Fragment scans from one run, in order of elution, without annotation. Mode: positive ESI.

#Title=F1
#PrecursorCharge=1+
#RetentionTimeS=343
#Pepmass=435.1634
peak_mz      Abund
-------------------------
283.1323     5
297.1467     5
311.1281     6
329.1385     6
329.1743     5
339.1596     7
343.1549     7
357.1344     8
357.1710     7
371.1469     5
371.1847     6
373.1636     5
375.1411     7
375.1840     5
389.1558     6
389.2033     5
391.1724     5
399.1808     5
403.1361     5
417.1457     8
417.1952     9
435.1585     100

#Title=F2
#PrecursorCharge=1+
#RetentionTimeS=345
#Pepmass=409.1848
peak_mz      Abund
-------------------------
243.1007     14
257.1155     14
271.1327     16
285.1133     14
285.1460     15
289.1430     12
303.1203     16
313.1438     24
317.1394     14
327.1606     12
331.1188     15
331.1548     26
345.1705     26
349.1283     17
349.1631     17
359.1494     13
363.1890     13
373.1652     13
377.1239     18
377.1662     12
391.1792     24
409.1902     100

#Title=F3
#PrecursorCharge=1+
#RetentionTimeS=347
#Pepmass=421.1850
peak_mz      Abund
-------------------------
269.1162     8
283.1322     8
297.1124     8
297.1485     10
301.1435     7
315.1234     8
315.1589     11
325.1437     11
329.1390     9
339.1595     8
343.1185     9
343.1554     13
357.1706     13
361.1663     11
371.1505     8
375.1820     10
377.1571     9
385.1656     8
389.1588     10
403.1286     7
403.1753     20
421.1901     100

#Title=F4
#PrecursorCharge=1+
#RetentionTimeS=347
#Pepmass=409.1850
peak_mz      Abund
-------------------------
209.0780     77
223.0939     72
243.0999     62
257.1165     66
271.1319     67
285.1130     66
285.1465     80
289.1432     55
299.1273     61
303.1225     76
313.1418     77
317.1385     63
331.1236     100
331.1539     98
345.1688     77
349.1244     68
359.1504     60
363.1385     60
373.1648     68
377.1183     76
377.1607     60
391.1786     95

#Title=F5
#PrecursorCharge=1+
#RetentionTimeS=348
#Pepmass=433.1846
peak_mz      Abund
-------------------------
295.1319     6
299.1273     5
309.1483     5
313.1435     7
327.1587     9
337.1436     6
341.1388     9
341.1755     5
345.1691     5
351.1586     5
355.1540     9
359.1494     5
369.1705     9
371.1840     5
373.1302     5
373.1642     8
383.1465     5
387.1820     10
397.1625     6
401.1603     7
415.1737     12
433.1910     100

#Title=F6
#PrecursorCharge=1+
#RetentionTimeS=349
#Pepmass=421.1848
peak_mz      Abund
-------------------------
114.0909     18
283.1335     9
287.1285     8
297.1463     9
301.1452     9
315.1248     9
315.1615     10
325.1451     11
339.1615     8
343.1190     9
343.1564     15
357.1722     13
359.1829     7
361.1283     11
361.1615     13
371.1490     8
375.1805     13
377.1599     8
385.1674     9
389.1620     9
403.1737     15
421.1893     100

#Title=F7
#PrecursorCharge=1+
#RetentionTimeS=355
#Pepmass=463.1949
peak_mz      Abund
-------------------------
243.1007     40
297.1117     36
307.1323     35
311.1642     47
325.1440     45
339.1595     48
343.1544     43
353.1391     38
353.1749     38
357.1707     47
367.1518     51
371.1451     46
385.1668     46
399.1831     36
401.1961     36
403.1788     49
417.1911     67
419.1637     58
431.1318     39
431.1764     69
445.1476     34
445.1863     100

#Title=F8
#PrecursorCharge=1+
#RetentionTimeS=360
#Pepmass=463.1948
peak_mz      Abund
-------------------------
311.1266     40
325.1418     61
339.1589     54
343.1526     55
353.1367     35
353.1738     34
357.1312     44
357.1696     51
367.1541     57
375.1781     40
385.1649     70
389.1603     33
399.1810     44
401.1950     38
403.1763     62
413.1602     33
417.1887     39
419.1612     49
427.1702     45
431.1206     40
431.1715     47
445.1848     100

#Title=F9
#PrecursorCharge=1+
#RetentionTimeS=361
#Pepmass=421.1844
peak_mz      Abund
-------------------------
269.1522     7
283.1339     7
297.1494     10
301.1081     6
301.1450     8
315.1245     7
315.1605     10
325.1449     12
329.1411     8
339.1602     7
343.1185     7
343.1560     14
347.1522     8
357.1716     12
361.1666     11
371.1485     7
375.1803     11
385.1616     6
389.1159     6
389.1603     7
403.1746     16
421.1888     100

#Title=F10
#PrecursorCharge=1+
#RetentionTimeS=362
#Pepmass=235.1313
peak_mz      Abund
-------------------------
161.0957     1
175.0749     1
175.1111     2
189.0910     1
189.1263     1
192.0562     1
193.1214     1
203.1065     1
207.1161     1
217.0853     1
217.1217     1
224.0609     1
235.1295     100

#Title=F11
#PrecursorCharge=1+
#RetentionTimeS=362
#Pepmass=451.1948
peak_mz      Abund
-------------------------
253.1236     49
271.1320     56
285.1496     53
299.1291     52
309.1496     49
313.1450     78
327.1237     65
327.1602     72
331.1556     57
337.1439     56
341.1396     70
345.1356     48
345.1693     56
355.1563     88
359.1523     49
359.1873     53
373.1288     50
373.1679     100
387.1817     52
391.1770     75
405.1967     70
433.1884     93

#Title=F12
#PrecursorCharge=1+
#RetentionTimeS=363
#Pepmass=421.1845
peak_mz      Abund
-------------------------
283.1326     6
297.1498     7
301.1447     8
311.1331     7
311.1656     7
315.1595     8
325.1442     9
329.1391     7
329.1756     7
343.1179     6
343.1555     14
347.1519     7
357.1710     12
361.1288     6
361.1671     13
371.1460     7
375.1801     10
377.1551     6
385.1611     7
389.1585     8
403.1743     17
421.1886     100

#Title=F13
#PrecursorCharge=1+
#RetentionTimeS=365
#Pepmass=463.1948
peak_mz      Abund
-------------------------
283.1320     43
297.1502     45
311.1303     37
325.1450     40
325.1802     35
329.1406     34
339.1613     69
343.1562     47
353.1400     37
353.1770     39
357.1716     63
367.1548     54
371.1517     54
381.1704     38
385.1646     74
399.1784     47
401.1931     40
403.1774     38
417.1907     44
427.1772     38
431.1737     49
445.1853     100

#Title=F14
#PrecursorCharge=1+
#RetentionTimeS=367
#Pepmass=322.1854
peak_mz      Abund
-------------------------
74.0176      19
136.0761     15
171.1154     27
202.0894     17
203.8240     16
234.1169     30
235.1916     17
248.0920     32
248.1285     34
256.9070     17
258.1567     19
262.1099     73
262.1440     69
272.0902     17
276.1252     18
276.1628     53
287.2524     18
290.1057     56
290.1386     63
304.1217     23
304.1585     100
304.1929     27

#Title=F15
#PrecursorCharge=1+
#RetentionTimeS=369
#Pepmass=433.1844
peak_mz      Abund
-------------------------
285.1481     5
295.1328     5
295.1686     4
299.1270     4
309.1487     6
313.1438     6
323.1639     4
327.1594     7
337.1438     5
341.1387     5
341.1755     6
355.1544     10
359.1501     5
369.1707     7
371.1839     5
373.1657     9
387.1826     9
397.1596     4
401.1606     7
415.1708     11
415.2233     5
433.1874     100

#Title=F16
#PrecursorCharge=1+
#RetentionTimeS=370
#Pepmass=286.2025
peak_mz      Abund
-------------------------
114.0908     100
115.0941     27
228.1586     9
229.1616     8
258.1154     6
258.1531     6
268.1367     7
271.1105     7
271.1455     5

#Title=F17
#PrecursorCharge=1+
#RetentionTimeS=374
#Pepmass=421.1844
peak_mz      Abund
-------------------------
269.1526     5
283.1314     6
297.1472     7
301.1423     7
311.1265     6
311.1635     5
315.1212     6
315.1578     9
325.1419     9
329.1371     7
329.1741     6
339.1578     5
343.1529     13
357.1686     9
361.1220     6
361.1648     10
371.1478     5
375.1793     11
385.1634     7
389.1568     8
403.1725     14
421.1866     100

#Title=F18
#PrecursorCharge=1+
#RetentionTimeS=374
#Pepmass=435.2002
peak_mz      Abund
-------------------------
269.1169     51
297.1445     53
311.1314     51
315.1598     64
325.1449     60
329.1398     72
329.1759     59
339.1239     53
339.1608     74
343.1552     60
343.1862     50
357.1346     66
357.1717     99
371.1505     52
371.1876     89
375.1409     61
375.1823     63
389.2029     53
399.1768     57
403.1326     56
417.1447     82
417.1935     100

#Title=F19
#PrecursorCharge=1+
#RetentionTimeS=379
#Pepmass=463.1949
peak_mz      Abund
-------------------------
255.1373     4
301.1430     4
311.1642     4
325.1427     5
339.1591     5
343.1544     4
353.1396     4
353.1744     4
357.1703     5
367.1542     5
367.1902     4
371.1502     4
371.1873     4
385.1639     5
399.1818     4
403.1755     8
419.1687     4
427.1751     4
431.1690     6
445.1812     8
445.2258     4
463.2017     100

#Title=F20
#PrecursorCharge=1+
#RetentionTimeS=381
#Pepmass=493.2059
peak_mz      Abund
-------------------------
123.0793     4
177.0902     4
179.1058     4
191.1053     4
205.0841     4
215.1057     4
239.1049     4
241.1213     4
355.1536     5
369.1335     4
373.1655     4
383.1486     5
397.1657     6
415.1743     5
433.1895     4
443.1716     4
447.2012     5
449.1786     4
457.1860     4
461.1838     8
475.1931     9
493.2128     100

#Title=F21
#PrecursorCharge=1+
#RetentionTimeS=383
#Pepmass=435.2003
peak_mz      Abund
-------------------------
269.1177     54
297.1466     63
307.1565     80
311.1628     67
325.1416     56
329.1371     56
329.1737     56
339.1578     63
343.1532     63
353.1722     52
357.1687     100
371.1861     56
375.1427     60
375.1827     58
385.1663     52
389.1984     68
391.1733     63
399.1804     58
403.1305     54
403.1748     64
417.1429     54
417.1915     92

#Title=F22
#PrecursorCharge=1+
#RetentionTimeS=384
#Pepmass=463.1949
peak_mz      Abund
-------------------------
283.1331     4
297.1483     4
325.1425     7
329.1385     4
339.1579     5
343.1538     6
353.1379     3
353.1748     4
357.1330     3
357.1699     5
367.1557     5
371.1505     4
385.1630     7
399.1796     4
401.1961     5
403.1766     6
417.1875     5
419.1674     4
419.2062     3
431.1730     5
445.1815     10
463.2003     100

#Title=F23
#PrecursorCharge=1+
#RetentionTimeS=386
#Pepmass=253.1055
peak_mz      Abund
-------------------------
183.1158     1
193.0848     1
193.1002     1
193.1218     1
197.0954     1
207.1161     1
209.0952     1
211.1104     1
211.1482     1
221.1157     1
225.0905     1
225.1265     2
235.1110     1
235.1320     1
235.1506     1
253.1030     100

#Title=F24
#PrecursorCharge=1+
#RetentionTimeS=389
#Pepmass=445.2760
peak_mz      Abund
-------------------------
321.1493     1
339.1612     1
353.1761     1
357.1707     1
367.1546     1
381.2065     1
385.1620     1
385.2073     1
399.1757     1
399.2210     1
401.1948     1
413.1578     1
427.1684     1
427.2241     1
445.2751     100

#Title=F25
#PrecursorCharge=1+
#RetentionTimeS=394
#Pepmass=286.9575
peak_mz      Abund
-------------------------
62.9992      23
64.9962      14
98.9837      49
124.9993     72
160.9760     100
162.9729     51
186.9915     11
188.9885     5
222.9682     48
224.9652     93
286.9575     34

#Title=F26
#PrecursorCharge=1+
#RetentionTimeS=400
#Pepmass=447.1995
peak_mz      Abund
-------------------------
295.1318     51
309.1481     60
323.1643     53
327.1231     44
327.1599     51
337.1805     50
341.1387     56
341.1757     87
351.1591     54
355.1541     58
355.1905     43
369.1706     91
373.1647     44
383.1855     96
387.1803     63
397.1657     47
401.1955     76
403.1719     51
411.1748     62
415.1378     44
415.1785     69
429.1883     100

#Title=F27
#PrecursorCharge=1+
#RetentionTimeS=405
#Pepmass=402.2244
peak_mz      Abund
-------------------------
115.0748     100
173.0968     4
219.0663     6
246.7915     4
249.0773     11
282.1174     4
296.1718     7
309.8772     5
324.1293     5
324.1669     9
328.2502     6
329.9838     5
338.1824     4
342.1396     5
342.1751     13
350.3121     4
356.1541     7
356.1877     14
366.1765     6
370.1685     14
374.2043     7
384.1880     15

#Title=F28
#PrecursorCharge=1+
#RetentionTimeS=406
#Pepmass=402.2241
peak_mz      Abund
-------------------------
88.0335      4
115.0747     16
198.0371     4
199.7930     3
209.9617     3
248.0719     8
254.1624     4
299.8770     3
338.1853     3
342.1388     4
342.1732     6
356.1542     7
356.1909     5
358.1707     5
358.2503     3
370.1298     5
370.1674     7
374.1963     5
384.1457     3
384.1807     11
384.2184     5
402.2194     100

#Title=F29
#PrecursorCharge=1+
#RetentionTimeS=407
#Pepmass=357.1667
peak_mz      Abund
-------------------------
237.1270     4
241.1231     4
251.1059     4
255.1377     5
269.1147     5
269.1539     6
279.1373     5
283.1329     6
283.1688     7
293.1533     7
297.1128     7
297.1490     12
297.1852     7
311.1295     5
311.1648     12
311.2006     6
325.1455     5
329.1756     4
339.1230     4
339.1596     12
339.1961     7
357.1703     100

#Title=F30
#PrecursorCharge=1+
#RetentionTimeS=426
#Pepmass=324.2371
peak_mz      Abund
-------------------------
83.0575      27
103.9745     26
137.8936     26
145.0917     28
182.8463     45
192.8967     27
196.0255     27
226.8934     31
236.1692     64
240.7240     26
262.1862     57
270.1512     29
287.9980     64
289.0002     46
292.1552     44
292.1882     35
294.2479     32
296.1728     32
301.0057     44
306.1737     100
306.2057     77
319.6756     27

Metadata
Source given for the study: environmental samples
Instrument: Q Exactive
Setting: GOSHIP cruise, Pacific, deep water (>500 m)
Material: deep seawater dissolved organic matter
Study: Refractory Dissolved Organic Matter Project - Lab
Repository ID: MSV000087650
